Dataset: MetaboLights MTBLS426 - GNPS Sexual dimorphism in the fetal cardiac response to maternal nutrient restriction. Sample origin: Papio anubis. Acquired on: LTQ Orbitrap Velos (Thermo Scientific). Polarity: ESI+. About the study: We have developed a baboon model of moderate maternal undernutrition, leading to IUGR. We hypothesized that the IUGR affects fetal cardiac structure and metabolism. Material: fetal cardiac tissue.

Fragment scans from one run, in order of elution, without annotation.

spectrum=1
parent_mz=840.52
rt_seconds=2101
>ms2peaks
184.030 : 14
227.216 : 5
508.572 : 3
554.579 : 4
572.414 : 7
655.729 : 29
681.652 : 7
699.674 : 24
700.550 : 4
717.761 : 5
722.603 : 3
734.557 : 3
752.820 : 4
779.828 : 7
780.763 : 7
781.708 : 40
796.947 : 4
797.755 : 12
804.682 : 13
806.670 : 5
808.811 : 5
822.737 : 100
$$$$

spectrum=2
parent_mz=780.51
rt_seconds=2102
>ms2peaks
184.010 : 28
342.354 : 9
389.313 : 16
391.362 : 5
392.410 : 8
440.272 : 5
496.375 : 6
513.445 : 8
514.317 : 10
595.750 : 4
597.695 : 17
639.609 : 72
680.604 : 5
682.775 : 11
721.018 : 7
721.727 : 82
722.731 : 6
744.777 : 6
748.693 : 6
752.724 : 11
762.590 : 100
763.656 : 5
$$$$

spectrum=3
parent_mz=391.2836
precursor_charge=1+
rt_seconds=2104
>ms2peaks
113.050 : 30
148.988 : 100
166.986 : 23
261.070 : 12
279.168 : 86
373.374 : 3
$$$$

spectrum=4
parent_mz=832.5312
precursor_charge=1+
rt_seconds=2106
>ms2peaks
341.375 : 74
392.344 : 17
439.437 : 18
493.568 : 32
505.477 : 36
517.523 : 21
628.701 : 16
639.618 : 18
642.557 : 23
655.672 : 24
657.683 : 14
673.646 : 47
682.665 : 25
691.638 : 81
700.650 : 25
771.627 : 22
773.742 : 17
780.654 : 24
796.793 : 33
798.667 : 56
800.655 : 48
814.670 : 100
$$$$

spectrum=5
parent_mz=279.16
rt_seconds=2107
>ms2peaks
123.083 : 4
139.120 : 2
149.011 : 27
161.051 : 5
167.004 : 40
205.068 : 100
219.100 : 3
221.199 : 4
233.221 : 3
243.297 : 7
261.285 : 47
262.216 : 10
$$$$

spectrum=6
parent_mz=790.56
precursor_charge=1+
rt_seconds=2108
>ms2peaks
184.051 : 28
364.335 : 3
550.571 : 2
600.566 : 2
604.493 : 3
605.693 : 100
649.682 : 11
650.685 : 3
690.663 : 5
731.726 : 4
747.524 : 3
754.792 : 3
756.780 : 8
762.063 : 2
768.819 : 2
772.706 : 54
773.789 : 3
$$$$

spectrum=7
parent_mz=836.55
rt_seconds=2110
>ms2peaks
183.963 : 4
650.631 : 2
651.654 : 100
653.675 : 5
678.508 : 15
695.607 : 8
713.527 : 6
738.739 : 3
748.632 : 5
749.790 : 5
775.636 : 3
776.715 : 4
777.653 : 43
778.581 : 34
779.476 : 2
792.821 : 4
793.544 : 15
800.542 : 8
804.620 : 6
805.740 : 2
818.703 : 22
819.690 : 4
$$$$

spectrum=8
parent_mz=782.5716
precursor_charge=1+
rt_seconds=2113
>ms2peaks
183.979 : 100
391.292 : 4
392.320 : 5
514.443 : 4
516.624 : 3
544.549 : 9
599.695 : 18
623.685 : 4
641.604 : 39
684.730 : 3
721.757 : 3
722.813 : 5
723.648 : 65
739.634 : 3
746.695 : 3
750.522 : 3
764.720 : 47
$$$$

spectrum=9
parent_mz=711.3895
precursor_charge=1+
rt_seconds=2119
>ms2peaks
265.260 : 4
311.283 : 4
348.304 : 4
356.417 : 4
455.535 : 5
475.422 : 5
486.746 : 4
507.013 : 7
528.615 : 4
553.141 : 5
575.069 : 5
585.502 : 7
604.625 : 4
651.391 : 4
652.519 : 100
653.523 : 51
667.795 : 10
669.407 : 9
679.589 : 4
692.778 : 16
693.628 : 9
694.442 : 4
$$$$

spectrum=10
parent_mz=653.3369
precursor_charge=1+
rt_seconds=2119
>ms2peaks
117.010 : 39
147.020 : 10
148.871 : 3
159.021 : 5
165.033 : 4
189.031 : 12
211.051 : 10
241.062 : 14
245.094 : 45
259.012 : 8
267.115 : 5
297.125 : 5
323.177 : 23
353.188 : 67
361.098 : 12
369.183 : 5
383.197 : 35
391.107 : 53
401.207 : 18
417.159 : 31
447.169 : 100
653.334 : 54
$$$$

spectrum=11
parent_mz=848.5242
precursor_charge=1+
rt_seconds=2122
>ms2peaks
184.016 : 4
296.156 : 3
314.177 : 3
341.386 : 9
342.283 : 5
376.118 : 3
392.368 : 100
445.665 : 3
457.321 : 5
546.580 : 6
562.488 : 3
564.555 : 6
610.508 : 10
636.651 : 7
663.776 : 4
682.605 : 6
707.701 : 10
789.722 : 9
805.767 : 3
812.727 : 4
816.722 : 4
830.668 : 53
$$$$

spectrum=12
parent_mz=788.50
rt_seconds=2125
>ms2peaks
184.016 : 57
279.289 : 2
364.319 : 12
425.363 : 3
598.568 : 2
603.633 : 100
616.579 : 4
628.581 : 2
642.535 : 3
647.555 : 18
729.618 : 16
756.778 : 3
770.624 : 35
$$$$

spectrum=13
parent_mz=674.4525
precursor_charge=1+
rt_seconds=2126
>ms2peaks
142.151 : 7
156.053 : 74
170.161 : 16
184.109 : 8
200.190 : 100
433.506 : 8
461.315 : 8
507.555 : 7
518.203 : 12
533.593 : 28
546.053 : 12
565.897 : 7
572.473 : 9
573.688 : 5
574.550 : 51
587.453 : 9
617.445 : 7
624.668 : 8
627.459 : 7
640.542 : 5
656.564 : 26
657.534 : 18
$$$$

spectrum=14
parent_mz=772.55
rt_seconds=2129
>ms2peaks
184.022 : 100
409.311 : 2
496.303 : 3
504.551 : 3
532.400 : 5
587.748 : 3
589.653 : 2
613.470 : 4
614.516 : 4
631.640 : 18
672.449 : 3
674.752 : 3
675.692 : 3
686.220 : 2
695.631 : 3
701.392 : 3
712.629 : 2
713.815 : 4
736.657 : 4
754.652 : 47
755.838 : 3
$$$$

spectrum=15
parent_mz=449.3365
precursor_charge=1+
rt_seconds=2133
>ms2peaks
155.003 : 6
165.126 : 8
169.086 : 7
224.011 : 6
226.271 : 6
295.357 : 8
313.301 : 9
345.221 : 9
349.392 : 7
351.383 : 6
361.405 : 32
386.321 : 12
389.368 : 20
393.294 : 23
407.346 : 10
413.202 : 20
419.191 : 15
421.425 : 11
424.412 : 10
431.420 : 100
432.341 : 14
433.413 : 8
$$$$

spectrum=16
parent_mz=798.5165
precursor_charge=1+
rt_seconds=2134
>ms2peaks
184.040 : 19
315.312 : 3
389.304 : 8
392.377 : 19
407.339 : 29
530.544 : 3
540.538 : 3
558.444 : 10
613.747 : 4
638.623 : 2
639.757 : 5
656.752 : 4
657.660 : 26
658.618 : 5
698.627 : 29
738.776 : 3
739.741 : 7
762.776 : 12
779.840 : 4
780.708 : 100
$$$$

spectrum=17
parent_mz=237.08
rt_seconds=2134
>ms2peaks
116.968 : 71
134.979 : 9
152.989 : 2
195.036 : 100
$$$$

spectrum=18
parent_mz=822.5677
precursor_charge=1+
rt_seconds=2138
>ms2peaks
184.088 : 22
341.407 : 8
392.404 : 7
431.365 : 11
619.834 : 7
637.649 : 56
639.717 : 17
663.924 : 4
678.704 : 4
681.694 : 22
684.730 : 5
699.671 : 7
724.729 : 4
739.773 : 4
761.764 : 6
762.651 : 7
763.702 : 100
778.714 : 4
779.668 : 8
786.797 : 13
790.600 : 8
804.685 : 100
$$$$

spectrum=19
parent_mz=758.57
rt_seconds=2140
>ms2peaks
183.981 : 100
520.394 : 4
599.456 : 2
617.589 : 14
699.623 : 2
740.680 : 13
$$$$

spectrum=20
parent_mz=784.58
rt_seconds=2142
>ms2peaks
183.977 : 100
185.009 : 4
518.424 : 3
544.457 : 2
546.531 : 2
599.614 : 10
601.688 : 3
642.585 : 3
643.681 : 11
661.698 : 2
686.762 : 5
724.646 : 5
725.529 : 17
726.595 : 6
740.171 : 3
748.491 : 4
766.755 : 21
767.610 : 6
$$$$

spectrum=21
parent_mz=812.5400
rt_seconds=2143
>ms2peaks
146.982 : 3
184.073 : 100
185.077 : 5
207.998 : 5
341.304 : 3
541.386 : 5
611.463 : 4
627.533 : 7
629.475 : 12
665.378 : 10
724.452 : 10
753.467 : 3
812.532 : 6
$$$$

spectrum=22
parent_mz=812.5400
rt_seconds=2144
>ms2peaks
184.012 : 31
207.884 : 5
364.371 : 5
605.728 : 4
611.693 : 6
627.633 : 100
629.620 : 11
652.733 : 4
665.511 : 7
671.718 : 19
712.518 : 5
724.589 : 64
725.668 : 7
735.654 : 17
752.637 : 9
753.573 : 88
754.620 : 17
768.759 : 4
776.649 : 4
780.607 : 10
794.659 : 66
795.673 : 27
$$$$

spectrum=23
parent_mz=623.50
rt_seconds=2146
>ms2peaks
239.163 : 3
269.315 : 5
319.266 : 8
337.310 : 100
338.347 : 5
339.368 : 22
341.319 : 14
359.323 : 3
475.128 : 4
477.407 : 3
525.485 : 9
526.492 : 3
531.571 : 3
563.487 : 7
565.214 : 6
578.193 : 5
587.671 : 3
590.590 : 4
593.425 : 5
605.594 : 15
606.617 : 11
615.202 : 10
$$$$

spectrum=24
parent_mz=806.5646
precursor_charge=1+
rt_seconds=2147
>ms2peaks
184.009 : 87
336.331 : 8
525.544 : 6
536.279 : 8
539.885 : 7
540.512 : 9
621.670 : 39
623.669 : 21
660.623 : 20
665.642 : 36
683.632 : 6
708.715 : 12
746.551 : 9
747.616 : 73
748.745 : 22
756.764 : 9
770.691 : 8
774.756 : 19
788.040 : 9
788.679 : 100
789.594 : 7
806.563 : 18
$$$$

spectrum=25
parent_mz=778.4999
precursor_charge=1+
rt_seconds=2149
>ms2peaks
184.014 : 6
322.317 : 5
340.258 : 9
341.298 : 15
395.968 : 6
420.291 : 12
438.353 : 12
494.291 : 24
512.291 : 31
513.385 : 4
636.479 : 4
637.656 : 20
654.531 : 12
664.631 : 3
678.543 : 12
680.696 : 11
719.648 : 6
735.664 : 4
742.722 : 4
750.615 : 13
760.560 : 100
761.594 : 10
$$$$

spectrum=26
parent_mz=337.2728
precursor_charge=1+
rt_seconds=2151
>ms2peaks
91.054 : 3
93.070 : 7
95.085 : 34
97.101 : 10
105.070 : 4
107.085 : 7
109.101 : 21
111.116 : 3
119.085 : 6
121.101 : 12
123.117 : 11
133.101 : 11
135.117 : 7
137.133 : 5
147.117 : 8
149.132 : 4
151.149 : 3
161.132 : 6
163.148 : 4
175.149 : 7
263.236 : 7
337.274 : 100
$$$$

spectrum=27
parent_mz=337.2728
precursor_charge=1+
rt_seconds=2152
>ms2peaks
81.069 : 42
105.129 : 10
107.079 : 25
109.123 : 26
121.018 : 15
123.067 : 15
147.172 : 28
161.068 : 14
163.181 : 33
165.211 : 9
167.171 : 13
175.211 : 21
179.202 : 15
191.242 : 9
241.306 : 9
245.246 : 44
259.257 : 10
263.314 : 90
275.337 : 10
277.305 : 14
291.229 : 11
319.272 : 100
$$$$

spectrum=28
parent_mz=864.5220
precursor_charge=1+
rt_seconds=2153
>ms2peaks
439.427 : 100
453.391 : 8
461.388 : 14
465.498 : 8
478.886 : 8
485.477 : 13
509.299 : 33
510.296 : 20
511.474 : 16
562.511 : 12
580.517 : 18
626.477 : 10
652.436 : 9
698.552 : 27
712.625 : 10
723.739 : 18
790.547 : 17
803.569 : 9
804.707 : 15
805.666 : 43
846.693 : 51
847.741 : 8
$$$$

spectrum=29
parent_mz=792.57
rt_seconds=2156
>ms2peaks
184.016 : 75
457.370 : 7
495.693 : 7
533.578 : 22
551.550 : 46
607.672 : 30
617.708 : 6
633.738 : 26
651.650 : 100
652.548 : 10
669.083 : 10
674.633 : 10
692.652 : 7
694.753 : 7
733.433 : 13
734.617 : 11
740.746 : 23
756.828 : 12
758.670 : 53
760.590 : 11
774.685 : 97
775.619 : 8
$$$$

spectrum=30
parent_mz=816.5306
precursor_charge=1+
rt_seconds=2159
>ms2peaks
183.996 : 24
307.259 : 4
389.279 : 3
392.405 : 14
407.348 : 6
425.344 : 3
548.324 : 3
631.635 : 7
657.668 : 4
675.601 : 25
676.532 : 3
716.484 : 5
757.710 : 8
764.726 : 6
773.679 : 3
780.715 : 9
782.218 : 6
782.839 : 19
784.701 : 5
798.641 : 100
799.733 : 4
816.535 : 6
$$$$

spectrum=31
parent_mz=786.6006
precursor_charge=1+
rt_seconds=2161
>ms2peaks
184.054 : 100
185.073 : 3
402.347 : 2
502.319 : 3
518.420 : 4
601.758 : 82
645.638 : 15
663.749 : 2
726.801 : 3
727.647 : 6
728.630 : 3
743.781 : 3
750.654 : 3
768.811 : 32
769.807 : 5
$$$$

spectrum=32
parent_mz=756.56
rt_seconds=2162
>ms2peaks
184.029 : 100
364.359 : 3
367.425 : 3
375.324 : 2
393.391 : 2
516.528 : 3
573.599 : 3
615.649 : 13
656.634 : 3
697.603 : 25
698.712 : 2
713.427 : 2
720.735 : 2
738.674 : 21
$$$$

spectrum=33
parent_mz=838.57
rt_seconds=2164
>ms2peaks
184.113 : 11
638.548 : 12
653.704 : 98
655.684 : 12
661.855 : 8
679.722 : 14
697.778 : 65
715.761 : 17
732.706 : 6
750.682 : 25
777.639 : 10
778.894 : 20
779.705 : 99
780.661 : 13
795.080 : 17
795.760 : 44
796.712 : 7
802.827 : 21
804.811 : 9
820.207 : 11
820.833 : 100
821.667 : 6
$$$$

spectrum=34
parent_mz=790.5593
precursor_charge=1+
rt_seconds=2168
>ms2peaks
183.999 : 18
605.657 : 49
649.760 : 5
690.605 : 7
731.575 : 4
747.579 : 3
754.671 : 10
756.683 : 26
772.652 : 100
773.504 : 2
$$$$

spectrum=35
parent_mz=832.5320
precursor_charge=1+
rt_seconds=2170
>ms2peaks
310.329 : 30
341.322 : 100
439.388 : 58
477.424 : 24
562.402 : 23
580.553 : 9
602.540 : 8
637.578 : 9
639.553 : 22
655.577 : 24
657.611 : 11
673.692 : 24
682.575 : 10
691.619 : 30
773.633 : 11
780.595 : 33
782.695 : 9
789.634 : 10
796.698 : 14
798.672 : 48
800.596 : 22
814.595 : 95
$$$$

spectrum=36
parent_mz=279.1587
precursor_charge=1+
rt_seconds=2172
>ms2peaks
122.994 : 3
130.125 : 2
135.168 : 5
141.137 : 4
149.036 : 60
151.162 : 7
165.023 : 6
167.121 : 49
175.086 : 4
177.167 : 4
193.113 : 10
205.056 : 100
219.158 : 2
220.222 : 2
233.258 : 3
237.202 : 5
249.248 : 3
261.303 : 55
$$$$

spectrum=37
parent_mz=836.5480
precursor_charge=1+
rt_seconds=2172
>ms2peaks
95.084 : 3
125.000 : 5
146.982 : 4
184.073 : 100
185.077 : 10
186.081 : 3
203.208 : 3
251.090 : 2
339.123 : 2
341.304 : 5
388.249 : 2
484.399 : 2
488.860 : 3
552.436 : 2
607.401 : 3
653.471 : 13
653.609 : 4
695.486 : 5
713.506 : 3
748.412 : 3
778.503 : 3
$$$$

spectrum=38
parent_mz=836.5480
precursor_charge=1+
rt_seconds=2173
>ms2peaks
184.054 : 8
341.406 : 5
651.697 : 100
653.611 : 4
676.577 : 8
678.583 : 2
680.628 : 4
690.646 : 6
695.729 : 6
705.703 : 3
713.755 : 6
738.839 : 3
749.679 : 4
775.942 : 2
777.605 : 37
778.719 : 49
793.587 : 19
800.732 : 2
801.778 : 3
802.857 : 7
804.891 : 4
818.802 : 24
$$$$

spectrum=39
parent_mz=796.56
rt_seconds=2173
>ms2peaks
146.982 : 2
184.073 : 100
185.077 : 3
227.200 : 5
341.305 : 3
613.479 : 46
655.492 : 6
737.472 : 24
778.501 : 3
$$$$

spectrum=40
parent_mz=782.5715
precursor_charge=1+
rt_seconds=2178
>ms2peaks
184.060 : 100
391.370 : 3
392.483 : 2
496.494 : 2
516.438 : 3
544.510 : 3
599.648 : 11
641.760 : 38
658.630 : 3
682.529 : 3
684.698 : 2
722.484 : 7
723.644 : 61
724.672 : 4
739.539 : 4
746.699 : 3
764.680 : 32
$$$$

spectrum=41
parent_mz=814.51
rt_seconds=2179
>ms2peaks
184.001 : 31
341.310 : 10
390.340 : 6
573.523 : 5
629.682 : 44
631.606 : 4
637.690 : 6
642.632 : 5
655.601 : 20
673.615 : 100
725.654 : 4
726.643 : 10
737.653 : 4
753.647 : 6
754.751 : 16
755.609 : 27
770.839 : 11
771.649 : 8
778.617 : 16
780.745 : 10
796.618 : 86
797.720 : 4
$$$$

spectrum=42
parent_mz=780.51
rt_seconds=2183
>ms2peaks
184.030 : 19
389.393 : 6
391.394 : 5
392.363 : 5
420.365 : 4
440.355 : 4
496.373 : 7
512.388 : 9
513.441 : 10
514.411 : 8
597.716 : 9
639.649 : 60
680.608 : 5
682.776 : 8
721.591 : 74
722.687 : 4
737.737 : 5
744.745 : 7
752.771 : 5
761.662 : 13
762.691 : 100
763.696 : 5
$$$$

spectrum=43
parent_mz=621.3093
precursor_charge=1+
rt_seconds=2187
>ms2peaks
215.081 : 5
241.162 : 8
271.203 : 14
279.105 : 7
335.201 : 18
433.242 : 8
453.196 : 4
509.275 : 43
565.287 : 100
$$$$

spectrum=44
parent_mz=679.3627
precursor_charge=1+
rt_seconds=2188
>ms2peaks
184.127 : 18
309.227 : 12
395.405 : 13
412.462 : 34
517.695 : 21
548.538 : 12
551.588 : 11
568.539 : 18
573.582 : 10
581.760 : 34
605.704 : 11
618.470 : 17
619.423 : 19
621.420 : 36
636.057 : 33
643.413 : 18
644.515 : 23
647.476 : 12
649.209 : 41
660.933 : 66
661.608 : 100
662.658 : 26
$$$$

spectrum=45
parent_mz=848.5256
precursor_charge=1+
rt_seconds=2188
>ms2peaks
98.928 : 3
129.054 : 4
132.122 : 3
134.837 : 3
157.048 : 3
173.081 : 14
184.073 : 100
201.076 : 3
294.315 : 6
341.305 : 19
392.293 : 7
439.336 : 5
470.728 : 3
631.328 : 3
659.649 : 4
665.512 : 19
670.634 : 3
707.523 : 11
716.433 : 4
761.466 : 9
805.497 : 4
818.001 : 3
$$$$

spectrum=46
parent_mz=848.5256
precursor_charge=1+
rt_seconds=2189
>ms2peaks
341.376 : 33
392.475 : 74
439.488 : 40
457.363 : 9
477.544 : 17
491.489 : 9
564.376 : 12
580.496 : 9
586.517 : 9
610.545 : 14
616.656 : 8
630.571 : 9
636.724 : 11
663.787 : 14
682.387 : 23
707.574 : 34
761.738 : 12
789.806 : 36
805.545 : 18
816.741 : 17
830.676 : 100
831.641 : 8
$$$$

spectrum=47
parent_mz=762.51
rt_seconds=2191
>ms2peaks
184.073 : 100
185.077 : 13
186.078 : 4
494.230 : 5
621.489 : 4
744.495 : 3
762.506 : 38
$$$$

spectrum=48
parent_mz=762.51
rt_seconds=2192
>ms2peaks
183.944 : 40
184.972 : 10
186.048 : 5
313.287 : 5
402.274 : 11
476.248 : 4
494.289 : 36
496.429 : 8
522.213 : 6
524.597 : 4
577.645 : 14
590.682 : 5
621.548 : 100
638.556 : 7
648.470 : 7
662.463 : 18
664.521 : 7
703.403 : 5
718.718 : 5
734.696 : 9
744.608 : 61
745.584 : 7
$$$$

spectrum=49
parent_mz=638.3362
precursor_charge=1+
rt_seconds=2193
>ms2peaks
91.925 : 3
184.073 : 6
192.180 : 4
232.782 : 4
337.025 : 5
339.326 : 10
393.085 : 10
394.088 : 9
456.951 : 3
471.441 : 4
472.894 : 3
508.961 : 3
525.177 : 6
526.186 : 26
581.241 : 14
582.246 : 100
623.047 : 4
$$$$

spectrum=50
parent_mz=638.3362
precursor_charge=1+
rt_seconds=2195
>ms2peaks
454.505 : 2
526.363 : 6
580.765 : 3
581.384 : 18
582.366 : 100
595.526 : 4
620.649 : 10
621.454 : 34
629.709 : 4
$$$$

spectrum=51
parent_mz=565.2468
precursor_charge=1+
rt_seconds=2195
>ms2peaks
147.117 : 2
159.080 : 12
175.015 : 3
193.041 : 9
197.133 : 2
213.164 : 10
215.143 : 35
223.052 : 77
231.079 : 2
241.063 : 8
241.195 : 2
243.174 : 9
271.206 : 45
279.114 : 63
281.130 : 3
297.125 : 9
335.177 : 21
377.092 : 11
397.060 : 12
453.122 : 59
509.185 : 100
565.248 : 36
$$$$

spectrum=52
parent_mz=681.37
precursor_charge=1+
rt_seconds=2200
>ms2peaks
235.130 : 11
341.382 : 28
387.176 : 10
390.439 : 10
413.316 : 13
419.679 : 10
492.443 : 9
496.499 : 13
498.498 : 10
523.485 : 14
557.516 : 22
583.589 : 21
601.527 : 16
605.605 : 16
617.876 : 20
621.484 : 100
622.536 : 86
623.853 : 33
646.387 : 19
662.545 : 40
663.570 : 29
673.134 : 21
$$$$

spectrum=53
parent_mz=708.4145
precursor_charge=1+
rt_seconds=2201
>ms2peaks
184.041 : 88
317.298 : 19
390.426 : 100
392.457 : 55
550.481 : 18
567.550 : 74
584.582 : 24
597.889 : 19
610.588 : 26
621.494 : 77
627.824 : 15
630.697 : 15
634.541 : 16
646.126 : 18
647.572 : 35
650.580 : 33
665.307 : 34
673.582 : 27
679.532 : 21
690.024 : 60
690.635 : 93
691.435 : 45
$$$$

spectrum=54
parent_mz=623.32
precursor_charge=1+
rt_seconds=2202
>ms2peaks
147.117 : 4
148.120 : 2
189.165 : 2
190.167 : 1
223.053 : 1
239.047 : 1
244.998 : 5
246.000 : 1
279.113 : 1
295.109 : 2
296.113 : 2
321.029 : 2
322.033 : 1
377.091 : 4
378.094 : 4
379.097 : 1
433.154 : 24
434.157 : 37
435.160 : 12
510.189 : 1
566.250 : 2
623.317 : 100
$$$$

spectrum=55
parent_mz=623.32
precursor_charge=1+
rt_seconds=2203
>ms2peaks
216.103 : 3
241.178 : 3
242.192 : 5
243.239 : 3
271.259 : 5
272.194 : 9
273.250 : 6
279.126 : 4
280.085 : 5
335.200 : 7
336.242 : 11
337.262 : 16
433.228 : 14
434.204 : 23
435.225 : 5
454.205 : 4
455.258 : 3
509.323 : 5
510.277 : 21
511.271 : 34
566.408 : 32
567.342 : 100
$$$$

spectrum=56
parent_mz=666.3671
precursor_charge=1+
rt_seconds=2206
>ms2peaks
215.143 : 3
223.052 : 5
271.205 : 6
279.114 : 8
335.177 : 9
433.154 : 8
453.122 : 10
509.185 : 41
565.248 : 11
621.309 : 100
$$$$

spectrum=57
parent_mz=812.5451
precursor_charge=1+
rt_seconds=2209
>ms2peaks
183.985 : 17
388.305 : 5
500.363 : 4
559.514 : 4
585.410 : 7
611.636 : 6
627.630 : 81
629.647 : 13
643.598 : 4
671.628 : 7
714.709 : 7
723.772 : 4
724.546 : 55
725.443 : 4
735.548 : 21
752.757 : 9
753.587 : 100
754.583 : 9
768.737 : 3
776.718 : 4
794.601 : 61
795.586 : 21
$$$$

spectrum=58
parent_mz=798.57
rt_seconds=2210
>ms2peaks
184.030 : 51
389.386 : 3
392.363 : 12
407.340 : 11
480.499 : 3
530.447 : 3
558.580 : 5
612.540 : 5
613.727 : 4
615.742 : 3
639.752 : 5
657.693 : 25
658.718 : 3
698.700 : 5
738.658 : 10
739.709 : 31
755.663 : 4
762.634 : 10
764.797 : 2
780.703 : 100
781.715 : 3
$$$$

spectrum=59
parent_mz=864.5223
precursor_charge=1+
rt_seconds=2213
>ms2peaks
95.085 : 6
99.044 : 6
109.101 : 5
123.117 : 4
124.075 : 2
133.101 : 3
151.111 : 5
155.010 : 3
171.065 : 3
173.080 : 6
184.073 : 25
227.128 : 3
264.135 : 3
267.267 : 4
310.309 : 4
341.304 : 27
383.313 : 2
395.315 : 6
439.342 : 100
485.349 : 7
681.508 : 17
805.506 : 5
$$$$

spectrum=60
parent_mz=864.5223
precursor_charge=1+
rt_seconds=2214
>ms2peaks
264.172 : 4
341.334 : 43
395.388 : 7
439.416 : 100
453.408 : 8
477.414 : 4
485.408 : 24
529.551 : 5
557.487 : 5
562.516 : 17
580.403 : 27
626.637 : 19
652.688 : 6
679.714 : 5
698.459 : 48
705.725 : 4
706.582 : 7
723.675 : 15
804.853 : 4
805.666 : 18
832.838 : 5
846.689 : 30
$$$$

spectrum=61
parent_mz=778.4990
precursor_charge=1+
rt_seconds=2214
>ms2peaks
117.070 : 3
131.085 : 3
143.085 : 3
157.101 : 3
169.101 : 3
184.073 : 100
185.077 : 10
186.078 : 3
313.272 : 8
322.219 : 4
340.226 : 9
341.305 : 11
358.238 : 4
396.194 : 3
420.192 : 4
438.204 : 5
494.232 : 5
512.240 : 10
637.481 : 17
680.523 : 3
760.493 : 7
778.502 : 30
$$$$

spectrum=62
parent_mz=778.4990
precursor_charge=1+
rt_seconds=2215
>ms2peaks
184.091 : 6
340.331 : 3
341.397 : 4
392.291 : 3
420.280 : 3
438.272 : 4
494.359 : 4
512.402 : 12
593.598 : 3
597.520 : 9
619.657 : 3
637.559 : 100
654.724 : 3
673.669 : 2
678.494 : 2
680.619 : 7
719.577 : 5
720.621 : 4
735.497 : 4
742.618 : 4
760.607 : 70
761.496 : 5
$$$$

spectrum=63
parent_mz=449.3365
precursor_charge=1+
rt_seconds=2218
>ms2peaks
109.092 : 5
150.055 : 6
179.135 : 10
197.167 : 4
199.003 : 6
209.239 : 8
239.201 : 9
263.255 : 5
287.337 : 7
305.230 : 6
309.257 : 7
331.338 : 11
366.350 : 13
391.131 : 9
392.191 : 18
393.254 : 23
407.476 : 12
413.282 : 5
419.900 : 6
431.405 : 100
439.844 : 11
441.668 : 5
$$$$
